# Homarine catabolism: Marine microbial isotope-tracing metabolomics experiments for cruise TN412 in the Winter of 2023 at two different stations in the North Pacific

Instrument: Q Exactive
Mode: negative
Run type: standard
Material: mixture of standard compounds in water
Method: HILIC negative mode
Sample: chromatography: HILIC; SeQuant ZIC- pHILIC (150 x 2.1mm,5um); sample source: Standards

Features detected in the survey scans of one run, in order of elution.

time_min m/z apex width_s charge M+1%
3.04 267.100 5.2e4 16 - -
3.05 304.079 7.5e4 34 - -
3.05 239.140 5.6e4 6 - -
3.07 282.111 7.6e4 21 - -
3.07 232.084 6.8e4 58 - -
3.07 96.032 5.9e4 15 - -
3.07 144.043 5.9e4 18 - -
3.07 217.073 5.3e4 5 - -
3.08 63.999 8.4e4 46 - -
3.10 117.091 7.2e4 34 - -
3.10 96.976 5.5e4 20 - -
3.11 108.027 5.1e4 6 - -
3.13 217.084 6.6e4 13 - -
3.14 135.055 3.8e5 70 - -
3.14 135.944 2.2e5 144 - -
3.14 170.072 6.0e4 9 - -
3.14 202.109 5.4e4 9 - -
3.14 87.008 5.4e4 19 - -
3.14 148.087 5.3e4 9 - -
3.16 121.029 5.3e5 13 - -
3.16 240.089 7.5e4 16 - -
3.16 188.082 6.6e4 49 - -
3.16 125.054 5.7e4 16 - -
3.16 147.075 5.6e4 6 - -
3.16 212.133 5.0e4 8 - -
3.17 89.023 6.0e4 8 - -
3.19 269.116 8.3e4 20 - -
3.19 192.089 8.1e4 22 - -
3.19 278.116 7.7e4 14 - -
3.20 202.073 3.3e5 66 - -
3.20 160.062 3.1e5 70 - -
3.20 158.046 3.0e5 27 - -
3.20 216.089 2.6e5 39 - -
3.20 184.062 2.5e5 41 - -
3.20 137.035 2.4e5 96 - -
3.20 211.073 1.9e5 9 - -
3.20 149.082 1.8e5 36 - -
3.20 169.051 1.5e5 25 - -
3.20 119.035 1.4e5 45 - -
3.20 218.105 1.3e5 5 - -
3.20 187.081 1.0e5 9 - -
3.20 266.116 8.5e4 7 - -
3.20 137.082 7.8e4 18 - -
3.20 190.062 7.7e4 20 - -
3.20 203.057 7.7e4 11 - -
3.20 267.100 6.2e4 7 - -
3.20 144.019 5.0e4 9 - -
3.22 61.017 2.3e5 24 - -
3.22 213.074 1.7e5 7 - -
3.22 187.073 1.2e5 82 - -
3.22 214.109 9.2e4 15 - -
3.22 192.077 7.9e4 13 - -
3.22 175.098 6.9e4 22 - -
3.22 190.081 5.9e4 11 - -
3.22 141.030 5.6e4 12 - -
3.22 77.013 5.1e4 7 - -
3.23 195.067 5.2e4 19 - -
3.25 103.029 8.1e4 6 - -
3.25 68.995 7.4e4 5 - -
3.25 101.035 6.5e4 50 - -
3.25 153.066 4.9e4 16 - -
3.28 336.328 7.9e4 33 - -
3.30 102.027 1.1e5 39 - -
3.31 151.039 6.1e4 27 - -
3.31 114.935 5.6e4 6 - -
3.36 104.024 3.1e5 31 - -
3.36 152.046 2.4e5 41 - -
3.36 127.050 1.7e5 81 - -
3.36 160.070 1.0e5 43 - -
3.36 126.066 9.2e4 35 - -
3.36 206.068 6.0e4 4 - -
3.36 155.045 5.3e4 7 - -
3.37 172.062 5.1e5 96 - -
3.37 97.040 4.7e5 71 - -
3.37 108.019 4.4e5 43 - -
3.37 89.013 4.0e5 19 - -
3.37 213.089 3.4e5 31 - -
3.37 107.037 2.9e5 49 - -
3.37 210.078 2.8e5 31 - -
3.37 123.067 2.8e5 79 - -
3.37 204.089 2.4e5 17 - -
3.37 199.073 2.3e5 4 - -
3.37 117.020 2.0e5 14 - -
3.37 113.035 1.8e5 38 - -
3.37 164.046 1.6e5 52 - -
3.37 230.105 1.6e5 48 - -
3.37 239.105 1.6e5 22 - -
3.37 109.051 1.6e5 40 - -
3.37 218.068 7.9e4 7 - -
3.37 132.029 7.4e4 11 - -
3.37 96.032 7.1e4 14 - -
3.37 178.081 5.8e4 8 - -
3.39 213.074 2.1e5 18 - -
3.39 140.046 1.8e5 25 - -
3.39 176.065 1.0e5 7 - -
3.39 128.034 8.5e4 13 - -
3.39 154.087 6.0e4 14 - -
3.39 226.967 5.8e4 12 - -
3.39 114.935 5.7e4 4 - -
3.40 71.013 7.0e4 49 - -
3.42 61.036 7.2e4 11 - -
3.44 117.045 1.8e5 74 - -
3.44 159.030 1.2e5 13 - -
3.44 96.019 7.8e4 19 - -
3.44 217.072 6.9e4 8 - -
3.44 253.121 6.8e4 8 - -
3.44 267.100 5.4e4 6 - -
3.44 171.138 5.0e4 27 - -
3.45 148.062 2.5e5 39 - -
3.45 183.067 2.4e5 33 - -
3.45 85.003 6.9e4 18 - -
3.45 112.998 5.6e4 16 - -
3.45 125.054 5.4e4 12 - -
3.47 225.089 2.9e5 27 - -
3.47 108.039 2.8e5 31 - -
3.47 174.067 2.6e5 43 - -
3.47 79.029 2.5e5 59 - -
3.47 94.040 2.5e5 29 - -
3.47 166.061 2.3e5 7 - -
3.47 93.045 2.1e5 18 - -
3.47 132.019 1.5e5 13 - -
3.47 176.057 1.3e5 44 - -
3.47 125.071 1.3e5 26 - -
3.47 96.044 1.3e5 20 - -
3.47 131.043 1.3e5 20 - -
3.47 93.028 1.2e5 25 - -
3.47 182.047 1.2e5 10 - -
3.47 164.057 1.2e5 18 - -
3.47 80.024 1.0e5 7 - -
3.47 64.005 1.0e5 16 - -
3.47 149.071 1.0e5 16 - -
3.47 134.054 9.5e4 31 - -
3.47 188.083 9.3e4 33 - -
3.47 226.073 9.3e4 10 - -
3.47 129.045 9.1e4 12 - -
3.47 215.068 8.0e4 46 - -
3.47 129.091 7.8e4 55 - -
3.47 173.066 7.6e4 9 - -
3.47 238.085 7.5e4 14 - -
3.47 206.068 7.2e4 24 - -
3.47 148.087 6.5e4 35 - -
3.47 129.055 6.1e4 15 - -
3.47 106.060 6.1e4 34 - -
3.47 153.066 5.5e4 7 - -
3.48 174.078 3.8e5 32 - -
3.48 76.003 1.4e5 19 - -
3.48 151.050 1.2e5 58 - -
3.48 135.019 1.0e5 12 - -
3.48 116.034 8.3e4 7 - -
3.48 114.935 7.4e4 12 - -
3.48 264.101 6.7e4 64 - -
3.48 123.970 5.6e4 17 - -
3.48 111.038 5.4e4 5 - -
3.50 162.078 4.2e5 70 - -
3.50 69.008 4.2e5 47 - -
3.50 119.024 2.8e5 19 - -
3.50 122.071 2.1e5 70 - -
3.50 94.004 1.9e5 24 - -
3.50 138.030 1.8e5 27 - -
3.50 119.048 1.3e5 22 - -
3.50 180.077 1.2e5 55 - -
3.50 199.062 1.2e5 37 - -
3.50 172.051 1.1e5 9 - -
3.50 231.100 8.9e4 15 - -
3.50 68.024 8.9e4 63 - -
3.50 217.084 8.9e4 10 - -
3.50 162.030 8.7e4 14 - -
3.50 141.066 8.6e4 33 - -
3.50 226.110 8.5e4 17 - -
3.50 149.035 8.1e4 29 - -
3.50 160.087 7.9e4 22 - -
3.50 240.100 7.2e4 21 - -
3.50 61.004 5.9e4 9 - -
3.51 76.987 4.8e5 21 - -
3.51 93.033 4.0e5 22 - -
3.51 61.017 2.7e5 6 - -
3.51 146.965 5.7e4 30 - -
3.51 253.085 5.5e4 23 - -
3.53 92.026 5.8e4 7 - -
3.54 93.019 7.7e4 37 - -
3.54 97.051 5.7e4 25 - -
3.56 61.001 2.7e5 8 - -
3.56 293.176 6.0e4 24 - -
3.57 155.036 1.5e5 12 - -
3.59 61.027 8.7e4 74 - -
3.61 220.084 6.2e4 15 - -
3.61 170.996 5.9e4 9 - -
3.62 151.039 6.3e4 9 - -
3.64 254.116 5.4e4 15 - -
3.65 93.008 4.6e5 46 - -
3.65 115.014 9.0e4 11 - -
3.65 109.003 5.9e4 12 - -
3.65 473.283 5.2e4 9 - -
3.65 117.928 5.1e4 23 - -
3.67 201.089 1.5e5 23 - -
3.67 172.070 1.2e5 30 - -
3.67 214.109 9.0e4 29 - -
3.67 282.111 8.7e4 21 - -
3.67 163.070 7.0e4 19 - -
3.67 238.085 6.0e4 10 - -
3.67 147.075 5.9e4 15 - -
3.67 227.068 5.8e4 9 - -
3.67 123.038 5.8e4 10 - -
3.67 63.999 5.6e4 6 - -
3.67 110.037 5.4e4 23 - -
3.67 185.057 5.2e4 8 - -
3.67 199.081 5.2e4 9 - -
3.70 78.918 1.1e5 23 - -
3.70 96.032 6.9e4 32 - -
3.70 190.081 5.7e4 16 - -
3.70 122.043 5.7e4 5 - -
3.70 84.021 5.1e4 42 - -
3.71 226.073 9.9e4 13 - -
3.71 125.054 6.8e4 16 - -
3.71 228.100 5.4e4 9 - -
3.73 165.111 7.5e4 16 - -
3.73 61.036 6.2e4 13 - -
3.74 222.078 8.7e4 6 - -
3.74 179.093 8.6e4 101 - -
3.74 181.051 6.9e4 54 - -
3.74 144.043 6.4e4 42 - -
3.74 115.004 6.1e4 12 - -
3.74 202.109 5.0e4 13 - -
3.76 198.078 5.0e5 97 - -
3.76 89.013 4.3e5 25 - -
3.76 119.060 4.1e5 82 - -
3.76 200.094 3.2e5 19 - -
3.76 156.056 2.8e5 32 - -
3.76 142.040 2.4e5 15 - -
3.76 243.100 1.8e5 15 - -
3.76 176.082 1.7e5 24 - -
3.76 193.073 1.6e5 23 - -
3.76 158.055 1.3e5 14 - -
3.76 176.094 1.3e5 30 - -
3.76 257.116 1.2e5 7 - -
3.76 242.105 1.1e5 16 - -
3.76 170.072 1.0e5 6 - -
3.76 165.041 9.6e4 15 - -
3.76 217.084 8.3e4 12 - -
3.76 96.019 7.9e4 11 - -
3.76 186.067 6.9e4 29 - -
3.76 168.077 6.6e4 43 - -
3.76 174.086 6.5e4 16 - -
3.76 203.068 6.3e4 12 - -
3.76 192.077 6.2e4 16 - -
3.76 137.082 5.9e4 13 - -
3.76 256.095 5.6e4 9 - -
3.76 217.109 5.6e4 6 - -
3.76 241.121 5.4e4 12 - -
3.76 135.075 4.8e4 9 - -
3.77 218.068 6.9e4 22 - -
3.77 185.070 5.2e4 8 - -
3.79 224.094 1.2e5 34 - -
3.79 61.115 1.1e5 4 - -
3.79 219.088 7.1e4 15 - -
3.79 184.007 5.8e4 6 - -
3.79 278.116 5.6e4 11 - -
3.80 87.044 5.0e5 28 - -
3.80 189.078 4.8e5 113 - -
3.80 147.030 1.6e5 32 - -
3.80 61.998 1.1e5 24 - -
3.80 226.085 5.7e4 22 - -
3.80 105.982 5.4e4 12 - -
3.80 253.121 5.0e4 13 - -
3.82 61.017 5.1e5 6 - -
3.82 199.098 5.5e4 17 - -
3.83 61.004 8.9e4 30 - -
3.83 128.034 6.0e4 20 - -
3.85 61.001 3.2e5 23 - -
3.85 83.032 7.2e4 5 - -
3.88 121.028 9.7e4 20 - -
3.88 101.035 5.0e4 45 - -
3.89 92.013 7.5e4 22 - -
3.91 132.039 7.5e4 52 - -
3.92 272.077 7.9e4 22 - -
3.92 135.043 7.4e4 32 - -
3.92 312.011 5.2e4 8 - -
3.94 250.095 3.0e5 30 - -
3.94 74.993 1.1e5 59 - -
3.94 190.081 6.8e4 21 - -
3.94 190.062 6.2e4 5 - -
3.94 199.082 6.2e4 5 - -
3.95 135.970 7.5e4 58 - -
3.95 115.006 4.8e4 7 - -
3.97 170.072 7.8e4 9 - -
3.97 226.073 6.8e4 26 - -
3.97 173.058 4.9e4 14 - -
3.98 217.084 6.8e4 22 - -
3.98 181.073 4.9e4 17 - -
4.00 114.935 6.7e4 10 - -
4.00 240.089 5.8e4 11 - -
4.01 117.055 4.1e5 15 - -
4.01 64.018 9.6e4 27 - -
4.01 232.084 7.4e4 52 - -
4.01 177.041 6.9e4 11 - -
4.01 143.082 6.1e4 16 - -
4.01 228.100 5.9e4 10 - -
4.01 148.087 5.5e4 5 - -
4.03 93.033 5.2e5 54 - -
4.04 121.028 9.2e4 7 - -
4.04 184.007 5.6e4 20 - -
4.04 238.128 4.9e4 13 - -
4.06 171.138 5.7e4 24 - -
4.07 239.140 6.0e4 5 - -
4.11 192.089 7.7e4 31 - -
4.11 115.014 6.5e4 23 - -
4.11 253.085 6.1e4 13 - -
4.11 207.088 5.6e4 25 - -
4.11 149.035 5.5e4 17 - -
4.12 176.046 9.2e4 53 - -
4.12 92.013 7.8e4 6 - -
4.12 162.030 7.2e4 34 - -
4.12 231.100 6.9e4 26 - -
4.12 168.077 5.2e4 14 - -
4.14 114.935 6.6e4 12 - -
4.14 61.986 5.4e4 11 - -
4.15 64.005 9.6e4 24 - -
4.15 80.024 8.2e4 40 - -
4.15 174.086 6.4e4 27 - -
4.15 199.170 5.3e4 6 - -
4.15 267.100 4.9e4 11 - -
4.17 76.987 4.5e5 12 - -
4.17 61.002 1.8e5 8 - -
4.17 211.912 4.9e4 15 - -
4.18 213.074 1.4e5 8 - -
4.20 219.088 6.2e4 14 - -
4.21 61.017 4.5e5 10 - -
4.21 113.060 1.1e5 34 - -
4.21 144.043 7.9e4 22 - -
4.21 176.065 6.7e4 14 - -
4.21 163.070 5.8e4 24 - -
4.21 105.982 5.7e4 15 - -
4.23 119.060 3.6e5 18 - -
4.23 61.017 3.6e5 8 - -
4.23 108.039 2.7e5 24 - -
4.23 104.024 2.1e5 12 - -
4.23 223.074 1.2e5 8 - -
4.23 215.094 1.2e5 5 - -
4.23 185.046 1.1e5 35 - -
4.23 105.032 8.3e4 26 - -
4.23 120.043 7.0e4 15 - -
4.23 141.030 6.9e4 13 - -
4.23 61.004 6.6e4 5 - -
4.23 174.042 6.4e4 18 - -
4.23 240.089 5.8e4 8 - -
4.23 220.084 5.6e4 8 - -
4.23 136.014 5.0e4 5 - -
4.23 331.001 5.0e4 11 - -
4.23 141.055 5.0e4 7 - -
4.24 293.176 5.3e4 13 - -
4.27 93.019 5.9e4 10 - -
4.29 249.970 1.6e5 53 - -
4.29 97.003 1.0e5 7 - -
4.29 269.116 7.9e4 16 - -
4.29 241.121 6.6e4 11 - -
4.29 96.032 6.5e4 16 - -
4.29 226.085 6.5e4 30 - -
4.29 61.036 6.2e4 12 - -
4.29 188.083 5.9e4 23 - -
4.29 190.062 5.7e4 7 - -
4.29 282.111 5.6e4 16 - -
4.29 170.996 5.6e4 6 - -
4.32 121.029 8.9e4 19 - -
4.32 117.091 7.3e4 122 - -
4.32 125.046 5.1e4 14 - -
4.36 134.046 3.1e5 4 - -
4.38 129.055 1.1e5 22 - -
4.38 203.057 6.2e4 66 - -
4.38 334.897 5.7e4 9 - -
4.38 190.081 5.1e4 11 - -
4.39 141.055 5.4e4 13 - -
4.41 147.075 5.1e4 9 - -
4.42 213.074 1.8e5 7 - -
4.47 146.965 6.8e4 10 - -
4.49 61.001 2.2e5 9 - -
4.49 121.028 1.1e5 10 - -
4.49 239.140 5.8e4 38 - -
4.49 170.996 5.3e4 11 - -
4.50 90.970 5.4e4 8 - -
4.52 80.916 2.9e5 31 - -
4.52 94.040 1.5e5 16 - -
4.52 144.974 5.3e4 5 - -
4.53 134.046 1.6e5 5 - -
4.53 80.024 1.1e5 12 - -
4.53 105.032 7.8e4 8 - -
4.53 188.083 5.6e4 22 - -
4.55 78.918 2.6e5 30 - -
4.55 138.019 1.1e5 130 - -
4.56 93.020 5.4e4 16 - -
4.56 125.054 5.3e4 9 - -
4.58 108.045 1.1e5 5 - -
4.58 134.054 9.9e4 10 - -
4.58 217.073 7.6e4 16 - -
4.58 267.100 7.4e4 9 - -
4.58 238.085 7.2e4 7 - -
4.58 163.070 6.8e4 8 - -
4.58 190.062 6.1e4 12 - -
4.58 175.098 6.0e4 6 - -
4.58 199.098 5.7e4 12 - -
4.58 144.043 5.6e4 8 - -
